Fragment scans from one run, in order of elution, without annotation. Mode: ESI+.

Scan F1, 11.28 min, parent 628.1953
{"peaks": [[223.0631, 1.000], [225.0422, 0.820], [226.0409, 0.186], [266.9992, 0.184], [281.0504, 0.174], [285.0092, 0.670], [299.0599, 0.962], [300.0721, 0.227], [301.0558, 0.249], [303.0129, 0.182], [355.0695, 0.804], [356.0701, 0.281], [359.0344, 0.377], [371.1008, 0.984], [372.0991, 0.344], [373.1025, 0.184], [445.1266, 0.443], [447.1171, 0.174]]}

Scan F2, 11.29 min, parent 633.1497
{"peaks": [[223.0589, 0.019], [225.0461, 0.010], [226.0611, 0.010], [227.0473, 0.010], [285.0131, 0.010], [299.0684, 0.011], [301.0623, 0.009], [355.0660, 0.014], [356.0698, 0.009], [357.0692, 0.011], [358.0647, 0.010], [371.0980, 0.018], [372.1029, 0.032], [373.0995, 0.041], [374.0933, 0.011], [431.0784, 0.011], [447.1147, 0.019], [633.1495, 1.000]]}

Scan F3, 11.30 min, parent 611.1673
{"peaks": [[167.0578, 0.205], [223.0625, 0.425], [225.0448, 0.439], [226.0443, 0.132], [281.0483, 0.157], [285.0086, 0.520], [297.0915, 0.092], [299.0655, 0.344], [352.7139, 0.095], [355.0665, 0.619], [356.0730, 0.190], [357.0889, 0.135], [359.0218, 0.099], [371.1018, 1.000], [372.1067, 0.333], [373.1009, 0.209], [429.0671, 0.114], [445.1199, 0.370]]}

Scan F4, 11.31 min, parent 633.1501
{"peaks": [[87.9766, 0.015], [223.0633, 0.023], [225.0327, 0.021], [226.0359, 0.014], [281.0499, 0.020], [297.0716, 0.019], [337.9377, 0.017], [355.0678, 0.028], [357.0596, 0.017], [361.0161, 0.014], [371.0966, 0.030], [373.0686, 0.018], [373.1036, 0.054], [376.1038, 0.019], [416.7879, 0.014], [447.1125, 0.014], [466.8848, 0.017], [633.1514, 1.000]]}

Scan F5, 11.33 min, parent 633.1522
{"peaks": [[91.0566, 0.052], [224.9431, 0.036], [257.9591, 0.038], [298.0783, 0.043], [323.8352, 0.036], [358.0554, 0.036], [363.2878, 0.038], [373.1196, 0.049], [374.0943, 0.058], [384.9050, 0.054], [413.0786, 0.042], [425.7177, 0.036], [465.9694, 0.043], [577.3135, 0.038], [609.9961, 0.061], [612.0234, 0.038], [616.8894, 0.043], [633.1519, 1.000]]}

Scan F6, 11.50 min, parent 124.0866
{"peaks": [[123.0904, 0.036], [123.9637, 0.157], [124.0361, 0.067], [124.0863, 1.000]]}

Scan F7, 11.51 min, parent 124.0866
{"peaks": [[123.0910, 0.181], [123.9640, 0.125], [124.0350, 0.181], [124.0867, 1.000], [124.1565, 0.024]]}

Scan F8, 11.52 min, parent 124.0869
{"peaks": [[116.9708, 0.037], [124.0854, 1.000]]}

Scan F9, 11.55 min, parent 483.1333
{"peaks": [[227.1525, 0.032], [233.0291, 0.049], [241.0921, 0.057], [283.0586, 0.060], [357.0602, 0.057], [443.7640, 0.060], [465.3493, 0.034], [483.1366, 1.000]]}

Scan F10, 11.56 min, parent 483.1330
{"peaks": [[81.0663, 0.090], [173.0413, 0.117], [193.0367, 0.117], [227.0422, 0.122], [272.9681, 0.140], [286.0232, 0.135], [299.0621, 0.117], [372.3009, 0.090], [442.2736, 0.153], [461.0029, 0.050], [480.7876, 0.072], [483.1355, 1.000]]}

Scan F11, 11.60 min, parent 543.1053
{"peaks": [[223.0704, 0.123], [225.0441, 0.099], [226.0498, 0.091], [242.8482, 0.074], [259.7878, 0.066], [302.0646, 0.078], [355.9066, 0.074], [385.9010, 0.086], [391.8231, 0.078], [436.9357, 0.103], [473.3141, 0.074], [481.4187, 0.082], [527.8594, 0.086], [539.3096, 0.066], [540.4639, 0.053], [540.5367, 0.074], [541.4003, 0.091], [543.1023, 1.000]]}

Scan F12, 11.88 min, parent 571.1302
{"peaks": [[107.9629, 0.016], [184.8872, 0.014], [246.9579, 0.016], [299.0625, 0.016], [301.0601, 0.036], [396.8505, 0.015], [431.7260, 0.016], [471.7637, 0.017], [505.1040, 0.024], [506.1022, 0.036], [543.0922, 0.064], [543.2202, 0.014], [544.1205, 0.028], [545.0962, 0.028], [556.4055, 0.014], [568.2564, 0.031], [568.7412, 0.014], [571.1348, 1.000]]}

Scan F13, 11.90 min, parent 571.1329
{"peaks": [[94.9323, 0.023], [168.0408, 0.019], [223.1067, 0.025], [283.9668, 0.016], [299.0666, 0.017], [301.0702, 0.023], [355.8651, 0.018], [506.1147, 0.022], [523.8925, 0.020], [532.9318, 0.020], [539.5186, 0.018], [543.0798, 0.028], [543.1102, 0.030], [548.3553, 0.019], [551.0059, 0.023], [569.2534, 0.020], [569.4333, 0.023], [571.1318, 1.000]]}

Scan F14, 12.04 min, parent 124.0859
{"peaks": [[123.0734, 0.061], [123.0908, 0.101], [123.9656, 0.227], [124.0372, 0.189], [124.0859, 1.000]]}

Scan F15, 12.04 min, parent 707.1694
{"peaks": [[149.0455, 0.019], [223.0692, 0.018], [227.0449, 0.014], [267.0005, 0.013], [284.9999, 0.018], [286.0093, 0.016], [287.0144, 0.016], [297.0833, 0.015], [299.0621, 0.025], [326.9673, 0.012], [355.0721, 0.030], [356.0673, 0.041], [371.1003, 0.033], [372.0967, 0.041], [373.1079, 0.025], [374.1074, 0.015], [447.1021, 0.019], [707.1666, 1.000]]}

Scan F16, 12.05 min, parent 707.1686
{"peaks": [[223.0596, 0.009], [224.0646, 0.008], [225.0456, 0.013], [266.9971, 0.008], [285.0104, 0.018], [299.0601, 0.024], [300.0635, 0.012], [301.0623, 0.009], [355.0671, 0.023], [356.0688, 0.013], [357.0660, 0.014], [360.0259, 0.008], [371.1049, 0.024], [372.1101, 0.023], [373.0966, 0.020], [430.0822, 0.012], [447.1210, 0.014], [707.1686, 1.000]]}

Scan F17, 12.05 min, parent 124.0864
{"peaks": [[83.0600, 0.058], [124.0865, 1.000]]}

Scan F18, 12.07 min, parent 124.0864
{"peaks": [[123.0591, 0.084], [123.0783, 0.047], [123.9621, 0.186], [124.0306, 0.058], [124.0862, 1.000]]}

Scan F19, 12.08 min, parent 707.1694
{"peaks": [[149.0031, 0.016], [209.0121, 0.013], [216.0031, 0.013], [225.0462, 0.015], [283.0473, 0.021], [285.0029, 0.020], [299.0586, 0.034], [301.0638, 0.025], [355.0937, 0.013], [359.0188, 0.018], [371.1034, 0.025], [372.1004, 0.017], [384.0656, 0.019], [429.0963, 0.027], [446.1186, 0.022], [704.2154, 0.022], [705.4703, 0.014], [707.1693, 1.000]]}

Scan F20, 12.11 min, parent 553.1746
{"peaks": [[168.0286, 0.022], [182.0265, 0.020], [216.9170, 0.025], [237.1141, 0.032], [285.8167, 0.021], [297.2993, 0.028], [357.1388, 0.026], [384.8215, 0.024], [388.0752, 0.019], [426.7550, 0.020], [446.6994, 0.021], [492.6640, 0.028], [520.3284, 0.041], [524.1595, 0.024], [536.9833, 0.020], [537.9931, 0.030], [550.6244, 0.039], [553.1719, 1.000]]}

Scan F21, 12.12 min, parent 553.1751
{"peaks": [[135.9725, 0.023], [157.0853, 0.027], [190.8976, 0.022], [246.0763, 0.034], [286.8900, 0.022], [335.1504, 0.022], [342.7774, 0.032], [384.7535, 0.025], [439.2346, 0.024], [457.9834, 0.038], [492.2050, 0.029], [495.9017, 0.041], [511.6797, 0.022], [529.7366, 0.023], [550.2589, 0.023], [550.6178, 0.022], [551.6391, 0.065], [553.1713, 1.000]]}

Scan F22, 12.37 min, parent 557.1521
{"peaks": [[169.0416, 0.047], [209.1043, 0.033], [225.0600, 0.030], [227.0435, 0.030], [227.2020, 0.033], [248.0928, 0.038], [253.8753, 0.033], [267.0042, 0.030], [279.0462, 0.037], [308.8174, 0.041], [340.7704, 0.038], [371.0875, 0.037], [373.0962, 0.066], [401.1396, 0.046], [480.8952, 0.038], [488.7081, 0.030], [526.8818, 0.042], [557.1506, 1.000]]}

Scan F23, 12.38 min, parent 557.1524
{"peaks": [[215.9975, 0.015], [225.0562, 0.016], [228.0679, 0.009], [240.0935, 0.011], [241.0885, 0.009], [241.1048, 0.008], [285.0145, 0.008], [319.8550, 0.012], [356.0723, 0.011], [372.1018, 0.012], [373.0941, 0.020], [374.1035, 0.030], [375.1041, 0.014], [447.1122, 0.012], [448.1196, 0.011], [551.6647, 0.008], [554.4258, 0.012], [557.1522, 1.000]]}

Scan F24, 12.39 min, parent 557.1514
{"peaks": [[223.0607, 0.009], [225.0411, 0.012], [227.0373, 0.009], [240.1008, 0.009], [241.0856, 0.009], [287.0071, 0.014], [299.0825, 0.008], [300.0616, 0.013], [301.0475, 0.018], [346.7841, 0.012], [346.9551, 0.008], [357.0771, 0.018], [371.0977, 0.012], [372.1014, 0.022], [373.0957, 0.045], [374.0976, 0.011], [543.3163, 0.008], [557.1520, 1.000]]}

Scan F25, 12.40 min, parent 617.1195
{"peaks": [[223.0641, 0.040], [225.0662, 0.014], [227.0437, 0.020], [284.0497, 0.021], [284.8041, 0.016], [286.0240, 0.016], [299.0584, 0.043], [301.0603, 0.037], [355.0428, 0.014], [356.0770, 0.028], [357.0661, 0.020], [387.9762, 0.014], [402.9541, 0.016], [432.9532, 0.016], [433.2816, 0.020], [448.3777, 0.016], [615.1515, 0.028], [617.1214, 1.000]]}

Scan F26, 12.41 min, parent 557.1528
{"peaks": [[87.9765, 0.069], [90.9756, 0.062], [227.0437, 0.091], [251.1464, 0.098], [268.9976, 0.069], [270.9762, 0.108], [286.0226, 0.101], [298.1428, 0.065], [342.7731, 0.121], [344.7738, 0.065], [371.1163, 0.127], [386.9730, 0.101], [390.0541, 0.072], [441.9060, 0.075], [448.1279, 0.072], [506.7881, 0.082], [553.8386, 0.069], [557.1529, 1.000]]}

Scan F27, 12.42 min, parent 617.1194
{"peaks": [[184.8912, 0.023], [185.1160, 0.015], [221.8834, 0.014], [223.0628, 0.052], [225.0432, 0.045], [227.0373, 0.026], [297.0876, 0.041], [299.0554, 0.047], [300.0673, 0.026], [301.0635, 0.028], [302.0557, 0.017], [357.0656, 0.065], [358.0834, 0.016], [371.0995, 0.017], [375.1022, 0.031], [614.1578, 0.027], [615.1656, 0.015], [617.1212, 1.000]]}

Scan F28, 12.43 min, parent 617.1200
{"peaks": [[87.9750, 0.016], [192.9972, 0.016], [209.0161, 0.019], [223.0648, 0.036], [225.0407, 0.036], [227.0295, 0.017], [229.0354, 0.016], [251.7686, 0.017], [266.9903, 0.016], [297.0836, 0.024], [299.0735, 0.045], [301.0557, 0.038], [302.0928, 0.018], [356.0638, 0.021], [357.0688, 0.018], [370.9537, 0.032], [373.1028, 0.022], [617.1182, 1.000]]}

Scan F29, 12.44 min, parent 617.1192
{"peaks": [[168.0350, 0.015], [210.9831, 0.015], [223.0604, 0.028], [224.0447, 0.019], [227.0411, 0.049], [270.9713, 0.017], [281.0508, 0.016], [287.0060, 0.019], [297.0667, 0.022], [299.0685, 0.027], [301.0730, 0.018], [302.0371, 0.016], [354.2797, 0.018], [355.0756, 0.021], [373.0927, 0.022], [375.0812, 0.027], [402.7404, 0.017], [617.1177, 1.000]]}

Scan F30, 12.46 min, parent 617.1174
{"peaks": [[224.0657, 0.040], [225.0485, 0.109], [227.0429, 0.049], [283.0384, 0.040], [284.0331, 0.059], [299.0706, 0.083], [300.0610, 0.126], [301.0535, 0.071], [302.0473, 0.048], [345.9846, 0.058], [355.0553, 0.038], [356.0718, 0.037], [367.1296, 0.041], [371.2347, 0.041], [373.0956, 0.044], [373.1245, 0.040], [559.4997, 0.042], [617.1192, 1.000]]}

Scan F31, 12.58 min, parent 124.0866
{"peaks": [[83.0584, 0.018], [124.0870, 1.000]]}

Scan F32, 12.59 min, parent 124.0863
{"peaks": [[83.0646, 0.027], [124.0865, 1.000]]}

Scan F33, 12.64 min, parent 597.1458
{"peaks": [[223.0551, 0.050], [225.0415, 0.087], [242.0567, 0.063], [284.8142, 0.063], [287.0206, 0.055], [299.0871, 0.063], [349.9792, 0.063], [355.0592, 0.050], [356.0871, 0.082], [371.0990, 0.058], [422.8098, 0.053], [460.3159, 0.063], [501.4660, 0.063], [549.8931, 0.050], [565.0601, 0.071], [595.0098, 0.047], [595.2009, 0.047], [597.1484, 1.000]]}

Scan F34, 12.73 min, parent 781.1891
{"peaks": [[223.0648, 0.029], [225.0426, 0.045], [285.0113, 0.020], [297.0787, 0.022], [298.0845, 0.018], [299.0645, 0.018], [300.0600, 0.026], [355.0650, 0.026], [356.0732, 0.025], [371.1025, 0.076], [372.1012, 0.032], [373.0999, 0.047], [431.0878, 0.015], [445.1250, 0.020], [446.1263, 0.023], [447.1215, 0.017], [521.1400, 0.015], [781.1901, 1.000]]}

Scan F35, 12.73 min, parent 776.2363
{"peaks": [[209.0116, 0.165], [223.0643, 0.616], [225.0427, 0.365], [266.9999, 0.168], [281.0497, 0.212], [285.0099, 0.506], [299.0609, 0.982], [300.0602, 0.307], [301.0602, 0.194], [355.0739, 0.722], [356.0681, 0.158], [359.0325, 0.425], [371.1005, 1.000], [372.1032, 0.239], [373.0946, 0.165], [445.1255, 0.357], [446.1197, 0.221], [776.2305, 0.173]]}

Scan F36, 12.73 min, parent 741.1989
{"peaks": [[167.0554, 0.196], [225.0436, 0.237], [226.0412, 0.087], [239.0929, 0.247], [281.0540, 0.108], [283.0257, 0.088], [299.0604, 1.000], [300.0597, 0.252], [301.0566, 0.122], [344.9758, 0.134], [355.0710, 0.191], [359.0282, 0.229], [360.0296, 0.108], [429.0885, 0.312], [430.0898, 0.138], [503.1082, 0.380], [504.1083, 0.154], [505.1102, 0.136]]}

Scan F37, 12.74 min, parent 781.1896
{"peaks": [[223.0628, 0.014], [285.0087, 0.032], [299.0666, 0.026], [300.0631, 0.026], [301.0566, 0.019], [355.0713, 0.036], [356.0723, 0.015], [357.0746, 0.032], [359.0288, 0.018], [371.0993, 0.055], [372.1024, 0.051], [373.0975, 0.032], [429.0898, 0.016], [431.0807, 0.022], [445.1234, 0.020], [446.1281, 0.018], [447.1149, 0.031], [781.1897, 1.000]]}

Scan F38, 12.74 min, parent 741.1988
{"peaks": [[149.0466, 0.353], [167.0541, 0.285], [221.0821, 0.140], [225.0407, 0.215], [239.0930, 0.214], [281.0528, 0.145], [285.0134, 0.125], [299.0622, 1.000], [300.0606, 0.289], [344.9745, 0.292], [355.0721, 0.122], [359.0281, 0.309], [360.0235, 0.175], [415.0430, 0.215], [429.0859, 0.175], [503.1071, 0.362], [504.1193, 0.148], [505.1061, 0.126]]}

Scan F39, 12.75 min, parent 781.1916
{"peaks": [[223.0628, 0.034], [226.0436, 0.016], [299.0579, 0.022], [300.0635, 0.017], [301.0611, 0.018], [355.0724, 0.027], [356.0696, 0.037], [357.0696, 0.021], [371.1038, 0.049], [372.0992, 0.034], [373.1013, 0.034], [429.0831, 0.015], [431.0919, 0.020], [445.1208, 0.018], [446.1248, 0.029], [447.1201, 0.021], [505.1172, 0.025], [781.1888, 1.000]]}

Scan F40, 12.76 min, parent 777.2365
{"peaks": [[223.0619, 0.613], [225.0409, 0.352], [281.0517, 0.342], [285.0072, 0.634], [286.0067, 0.180], [299.0645, 0.634], [300.0672, 0.430], [301.0670, 0.176], [355.0727, 0.704], [358.0800, 0.172], [359.0298, 0.320], [360.0349, 0.250], [371.1012, 1.000], [372.0978, 0.461], [429.0776, 0.218], [430.0880, 0.201], [445.1148, 0.715], [503.1190, 0.208]]}

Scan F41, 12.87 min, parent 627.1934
{"peaks": [[165.0793, 0.016], [190.9021, 0.040], [195.0624, 0.020], [211.1015, 0.020], [226.0477, 0.040], [235.1096, 0.033], [237.1126, 0.023], [285.0070, 0.021], [292.1191, 0.027], [373.1034, 0.023], [448.0890, 0.021], [485.3457, 0.019], [529.2303, 0.018], [613.4536, 0.028], [624.2429, 0.072], [625.2203, 0.061], [625.4185, 0.029], [627.1952, 1.000]]}

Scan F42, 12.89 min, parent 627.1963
{"peaks": [[96.9176, 0.029], [168.0385, 0.038], [209.0188, 0.049], [225.0448, 0.081], [226.0408, 0.045], [227.0455, 0.039], [290.8223, 0.032], [291.1157, 0.038], [292.1184, 0.031], [293.1232, 0.037], [367.1541, 0.031], [372.0971, 0.039], [373.1031, 0.042], [624.2429, 0.058], [625.2051, 0.032], [625.2440, 0.072], [625.4386, 0.054], [627.1935, 1.000]]}

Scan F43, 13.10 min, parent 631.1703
{"peaks": [[91.0599, 0.038], [223.0621, 0.120], [224.0632, 0.085], [225.0399, 0.073], [265.0180, 0.035], [283.0425, 0.034], [285.0084, 0.034], [287.0126, 0.035], [300.0653, 0.063], [301.0547, 0.053], [357.0725, 0.043], [371.0973, 0.036], [372.0934, 0.075], [373.0992, 0.116], [373.1369, 0.034], [431.0898, 0.034], [447.1146, 0.046], [631.1728, 1.000]]}

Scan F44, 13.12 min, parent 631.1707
{"peaks": [[190.8986, 0.048], [223.0034, 0.044], [225.0477, 0.112], [286.0100, 0.048], [287.0094, 0.042], [299.0714, 0.064], [300.0614, 0.051], [301.0608, 0.064], [355.0697, 0.067], [357.0746, 0.066], [361.0275, 0.043], [371.0994, 0.080], [372.1006, 0.074], [373.0976, 0.227], [376.1046, 0.043], [445.1272, 0.039], [447.1122, 0.094], [631.1714, 1.000]]}

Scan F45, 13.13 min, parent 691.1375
{"peaks": [[126.0746, 0.042], [225.0413, 0.097], [227.0386, 0.059], [266.9923, 0.062], [279.9727, 0.065], [285.0038, 0.076], [287.0042, 0.069], [297.0715, 0.042], [300.0689, 0.058], [355.0639, 0.060], [356.0713, 0.069], [357.0648, 0.180], [359.0280, 0.047], [373.0991, 0.157], [439.1852, 0.040], [687.1634, 0.039], [688.2009, 0.074], [691.1340, 1.000]]}

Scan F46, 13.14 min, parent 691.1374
{"peaks": [[207.0291, 0.077], [223.0634, 0.099], [225.0441, 0.087], [225.0598, 0.083], [266.9963, 0.120], [268.0038, 0.083], [285.0150, 0.108], [299.0586, 0.119], [300.0648, 0.077], [301.0551, 0.096], [302.0547, 0.075], [356.0764, 0.098], [357.0670, 0.117], [371.1006, 0.170], [373.0934, 0.114], [375.0967, 0.089], [687.4678, 0.086], [691.1375, 1.000]]}

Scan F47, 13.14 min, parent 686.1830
{"peaks": [[223.0628, 0.856], [225.0412, 0.593], [226.0425, 0.228], [268.9870, 0.264], [281.0503, 0.277], [285.0115, 0.316], [297.0815, 0.362], [299.0587, 0.681], [300.0667, 0.248], [301.0573, 0.410], [355.0703, 0.961], [356.0644, 0.443], [357.0624, 0.267], [371.0992, 1.000], [372.1058, 0.160], [373.0924, 0.632], [684.4619, 0.192], [686.1852, 0.339]]}

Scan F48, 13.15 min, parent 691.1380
{"peaks": [[190.9049, 0.043], [223.0632, 0.060], [225.0415, 0.061], [226.0492, 0.049], [226.0676, 0.040], [227.0382, 0.055], [299.0796, 0.118], [301.0648, 0.044], [355.0654, 0.093], [356.0675, 0.090], [357.0691, 0.182], [371.1033, 0.161], [372.1032, 0.094], [373.0987, 0.176], [374.1024, 0.091], [688.1799, 0.094], [689.1796, 0.093], [691.1390, 1.000]]}

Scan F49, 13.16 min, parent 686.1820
{"peaks": [[223.0630, 0.389], [225.0430, 0.366], [281.0525, 0.201], [283.0271, 0.178], [285.0077, 0.220], [297.0771, 0.400], [298.0832, 0.156], [299.0605, 1.000], [355.0722, 0.664], [356.0760, 0.188], [357.0632, 0.137], [359.0321, 0.178], [371.1009, 0.529], [372.1006, 0.140], [373.0949, 0.144], [384.7423, 0.105], [429.0947, 0.192], [686.1836, 0.194]]}

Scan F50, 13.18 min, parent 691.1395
{"peaks": [[194.9882, 0.100], [209.0101, 0.117], [215.9919, 0.117], [223.0540, 0.093], [224.0675, 0.125], [225.0379, 0.128], [227.0214, 0.117], [233.0986, 0.093], [269.9884, 0.103], [299.0539, 0.089], [299.0992, 0.085], [357.0732, 0.146], [360.0098, 0.085], [373.0975, 0.196], [548.9893, 0.121], [589.5612, 0.093], [650.9527, 0.096], [691.1317, 1.000]]}

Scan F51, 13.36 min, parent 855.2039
{"peaks": [[223.0611, 0.039], [226.0374, 0.044], [285.0026, 0.042], [297.0779, 0.039], [299.0591, 0.113], [300.0604, 0.039], [301.0627, 0.048], [355.0692, 0.126], [356.0674, 0.080], [360.0288, 0.052], [371.1019, 0.087], [372.0957, 0.118], [373.0962, 0.109], [374.1015, 0.056], [445.1215, 0.062], [446.1172, 0.065], [447.1183, 0.052], [855.2036, 1.000]]}

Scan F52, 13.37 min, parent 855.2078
{"peaks": [[223.0636, 0.038], [225.0440, 0.059], [285.0080, 0.072], [286.0090, 0.036], [299.0612, 0.122], [300.0596, 0.040], [355.0687, 0.137], [356.0737, 0.086], [357.0636, 0.089], [359.0283, 0.046], [360.0267, 0.041], [371.0997, 0.188], [372.1009, 0.125], [373.0957, 0.048], [445.1186, 0.052], [446.1190, 0.080], [447.1158, 0.039], [855.2037, 1.000]]}

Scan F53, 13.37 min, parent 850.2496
{"peaks": [[223.0645, 0.305], [225.0432, 0.446], [226.0406, 0.142], [285.0119, 0.312], [286.0079, 0.123], [299.0594, 0.837], [300.0616, 0.210], [355.0694, 1.000], [356.0681, 0.251], [357.0662, 0.210], [359.0276, 0.279], [360.0268, 0.117], [371.1014, 0.764], [372.1020, 0.171], [373.0804, 0.128], [429.0901, 0.145], [445.1174, 0.304], [446.1192, 0.129]]}

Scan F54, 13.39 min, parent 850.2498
{"peaks": [[223.0610, 0.478], [225.0423, 0.625], [266.9947, 0.276], [285.0086, 0.894], [297.0797, 0.371], [299.0621, 0.987], [300.0606, 0.347], [355.0671, 1.000], [356.0658, 0.196], [357.0662, 0.224], [359.0267, 0.662], [371.0984, 0.640], [372.0986, 0.569], [373.0974, 0.380], [429.0858, 0.300], [445.1173, 0.665], [446.1255, 0.256], [447.1227, 0.298]]}

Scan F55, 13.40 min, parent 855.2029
{"peaks": [[223.0596, 0.057], [225.0427, 0.038], [268.9803, 0.036], [285.0074, 0.066], [297.0829, 0.040], [299.0603, 0.064], [301.0519, 0.042], [355.0665, 0.118], [356.0695, 0.198], [357.0709, 0.086], [359.0338, 0.057], [371.1002, 0.125], [372.0965, 0.107], [373.1023, 0.151], [374.0917, 0.062], [446.1204, 0.092], [447.1176, 0.045], [855.2044, 1.000]]}

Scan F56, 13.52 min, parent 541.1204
{"peaks": [[150.0455, 0.036], [151.0444, 0.034], [192.9817, 0.044], [226.0446, 0.044], [272.0052, 0.040], [299.0591, 0.060], [300.0601, 0.062], [301.0573, 0.087], [326.9894, 0.038], [345.9772, 0.050], [346.9772, 0.037], [505.1117, 0.055], [521.1367, 0.062], [522.1371, 0.065], [523.1361, 0.055], [538.1653, 0.081], [539.1567, 0.047], [541.1191, 1.000]]}

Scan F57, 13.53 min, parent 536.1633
{"peaks": [[149.0449, 0.265], [165.0625, 0.256], [167.0499, 0.315], [239.0930, 0.160], [281.0515, 0.187], [282.0487, 0.160], [299.0624, 1.000], [326.9665, 0.274], [341.0124, 0.160], [359.0289, 0.164], [360.0200, 0.215], [416.0282, 0.247], [503.1067, 0.384], [504.1138, 0.192], [505.0936, 0.164], [519.1412, 0.794], [520.1206, 0.164], [536.1638, 0.489]]}

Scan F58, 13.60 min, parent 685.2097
{"peaks": [[149.0436, 0.307], [167.0553, 0.189], [221.0854, 0.310], [225.0415, 0.504], [226.0419, 0.186], [239.0936, 0.348], [268.9770, 0.142], [281.0549, 0.216], [285.0021, 0.258], [299.0584, 0.282], [301.0559, 0.159], [341.0206, 0.277], [355.0676, 0.576], [359.0287, 0.501], [360.0301, 0.129], [400.9757, 0.225], [429.0906, 1.000], [685.2033, 0.712]]}

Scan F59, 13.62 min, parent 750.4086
{"peaks": [[219.0918, 0.071], [317.0390, 0.037], [331.1431, 0.104], [333.0663, 0.068], [471.1478, 0.042], [487.1831, 0.058], [631.4224, 0.036], [653.3229, 0.031], [693.3479, 0.208], [694.3601, 0.056], [695.3491, 0.041], [696.3353, 0.040], [709.3804, 1.000], [710.3835, 0.404], [711.3784, 0.375], [712.3839, 0.165], [713.3826, 0.032], [713.4106, 0.039]]}

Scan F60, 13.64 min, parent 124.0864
{"peaks": [[83.0602, 0.019], [124.0864, 1.000]]}

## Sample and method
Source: Citrus sinensis
Mass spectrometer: maXis 4G
Extract: ethanol (100%)
Material: leaf
Dataset: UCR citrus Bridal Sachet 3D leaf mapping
